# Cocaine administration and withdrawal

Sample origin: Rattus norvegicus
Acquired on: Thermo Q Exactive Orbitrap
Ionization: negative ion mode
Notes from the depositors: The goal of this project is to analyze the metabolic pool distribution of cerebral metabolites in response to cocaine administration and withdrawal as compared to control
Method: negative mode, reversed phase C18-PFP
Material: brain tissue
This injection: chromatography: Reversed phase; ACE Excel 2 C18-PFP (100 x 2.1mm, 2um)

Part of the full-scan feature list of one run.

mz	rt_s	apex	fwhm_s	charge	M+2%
585.0	109	6.7e5	2	1	6
292.1	109	5.6e5	2	1	2
207.0	109	8.1e4	2	-	-
202.1	109	5.0e4	2	1	3
607.3	109	4.2e4	2	1	-
281.1	110	5.1e4	2	1	-
233.0	111	2.7e5	2	1	5
243.1	111	4.9e4	2	1	-
296.1	111	1.3e5	2	1	4
364.2	111	9.3e4	2	1	8
411.1	113	6.4e4	2	1	-
453.3	114	4.2e4	2	-	-
220.1	115	6.0e4	2	1	-
172.1	116	1.0e6	2	1	1
249.1	116	8.3e4	2	1	-
188.1	116	2.2e5	2	1	2
549.1	116	8.9e4	2	1	-
171.2	116	8.2e4	2	-	-
368.2	117	7.6e4	2	-	-
369.1	117	5.1e4	3	1	11
164.0	118	1.7e6	2	1	1
274.0	118	2.4e5	2	1	7
328.9	118	7.5e4	2	1	-
683.1	118	7.5e4	2	1	15
217.1	118	1.1e5	2	1	-
434.1	118	7.4e4	2	1	-
222.0	119	4.0e4	2	1	-
266.0	120	4.7e4	2	-	-
345.1	122	6.4e4	2	1	7
518.2	124	2.3e5	2	1	6
258.1	124	1.2e5	2	1	7
235.1	124	7.0e4	2	-	-
777.1	124	3.9e4	2	1	15
188.0	127	4.4e5	2	1	2
144.1	127	7.6e4	2	1	-
326.1	128	3.0e5	2	1	3
515.0	128	1.5e5	2	1	5
653.0	128	8.1e4	2	1	12
165.0	128	6.0e4	2	1	-
712.9	129	5.6e5	2	1	10
